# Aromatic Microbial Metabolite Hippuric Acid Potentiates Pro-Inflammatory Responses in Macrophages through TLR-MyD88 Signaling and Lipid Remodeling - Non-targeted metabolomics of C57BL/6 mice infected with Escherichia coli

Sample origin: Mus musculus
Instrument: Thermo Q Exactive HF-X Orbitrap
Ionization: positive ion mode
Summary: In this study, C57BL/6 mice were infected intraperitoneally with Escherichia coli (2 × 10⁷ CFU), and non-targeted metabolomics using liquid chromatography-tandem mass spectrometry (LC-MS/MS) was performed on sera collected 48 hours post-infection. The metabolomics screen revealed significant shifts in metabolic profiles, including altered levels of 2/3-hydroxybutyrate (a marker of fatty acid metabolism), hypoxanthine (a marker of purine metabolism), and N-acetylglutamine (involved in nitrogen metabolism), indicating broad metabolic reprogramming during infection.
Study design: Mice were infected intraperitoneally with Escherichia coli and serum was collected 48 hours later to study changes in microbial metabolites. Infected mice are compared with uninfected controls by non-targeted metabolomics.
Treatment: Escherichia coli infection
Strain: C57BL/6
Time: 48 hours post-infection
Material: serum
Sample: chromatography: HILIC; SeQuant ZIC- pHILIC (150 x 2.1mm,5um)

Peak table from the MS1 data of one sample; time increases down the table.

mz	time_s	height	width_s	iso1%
711.373	652	2.9e5	7	-
683.904	652	2.8e5	16	-
648.516	652	2.8e5	8	-
653.257	652	2.7e5	14	-
714.330	653	1.7e6	16	-
681.770	653	1.4e6	15	-
625.248	653	1.2e6	18	-
625.206	653	1.2e6	23	-
234.078	653	8.0e5	42	-
741.201	653	4.5e5	11	-
749.795	653	3.8e5	18	-
710.744	653	3.7e5	10	-
624.417	653	3.4e5	12	-
681.089	653	3.4e5	19	-
711.470	653	2.8e5	11	-
714.809	653	2.7e5	10	-
735.663	653	2.7e5	10	-
650.997	653	2.6e5	8	-
682.043	655	1.5e6	9	-
625.290	655	7.4e5	22	-
650.476	655	4.1e5	12	-
681.360	655	3.9e5	27	-
714.091	655	3.5e5	24	-
713.520	655	2.5e5	9	-
187.001	656	1.3e6	9	-
652.172	656	1.2e6	17	-
652.693	656	4.4e5	9	-
208.983	656	3.8e5	8	-
204.027	656	3.7e5	8	-
692.389	656	3.6e5	15	-
140.995	656	3.2e5	6	-
681.815	657	1.4e6	12	-
307.084	657	8.3e5	11	-
613.160	657	7.1e5	8	-
669.081	657	4.3e5	7	-
714.664	657	3.4e5	25	-
651.693	657	3.4e5	9	-
654.170	657	2.7e5	5	-
193.998	658	4.2e6	11	-
652.389	658	2.0e6	19	-
681.136	658	5.8e5	10	-
288.979	658	4.6e5	26	-
600.079	658	2.8e5	7	-
749.994	659	8.8e5	9	-
650.604	659	6.8e5	8	-
649.040	659	4.6e5	16	-
684.042	659	3.3e5	11	-
726.282	659	2.8e5	12	-
747.204	659	2.6e5	9	-
220.936	659	2.6e5	14	-
652.433	660	1.7e6	12	-
276.156	660	1.2e6	8	-
625.415	660	7.1e5	17	-
304.162	660	5.9e5	10	-
740.950	660	5.0e5	14	-
681.042	660	4.9e5	7	-
744.682	660	3.9e5	10	-
652.346	661	2.1e6	24	-
652.302	661	2.0e6	11	-
714.378	661	1.9e6	30	-
714.187	661	1.4e6	12	81
625.123	661	1.2e6	8	-
652.520	661	1.1e6	9	-
192.033	661	6.1e5	37	-
212.091	661	4.6e5	35	-
712.233	661	3.8e5	17	-
741.263	661	3.2e5	7	-
714.283	663	1.4e6	27	-
714.234	663	1.4e6	7	-
682.179	663	8.3e5	26	-
681.082	663	4.4e5	8	-
624.373	663	4.0e5	9	-
744.632	663	3.7e5	12	-
652.258	664	1.6e6	10	-
716.377	664	5.8e5	19	-
681.861	665	1.8e6	16	-
749.946	665	1.4e6	48	-
749.896	665	1.3e6	18	-
681.268	665	8.5e5	10	-
744.729	665	5.5e5	8	-
683.861	665	4.4e5	10	-
681.221	665	4.3e5	9	-
741.013	665	4.3e5	10	-
713.663	665	3.8e5	13	-
314.945	665	3.8e5	122	-
678.767	665	3.2e5	15	110
280.994	666	2.5e6	56	-
257.978	666	5.0e5	46	-
679.359	666	3.3e5	7	-
260.197	666	2.6e5	7	-
253.965	666	2.6e5	17	-
714.331	667	1.6e6	6	-
682.088	667	1.6e6	29	-
682.134	667	1.0e6	17	-
176.975	667	9.1e5	17	-
681.724	667	8.1e5	34	-
195.002	667	6.0e5	48	-
315.942	667	5.0e5	58	-
282.992	667	4.4e5	31	-
714.644	667	4.0e5	10	-
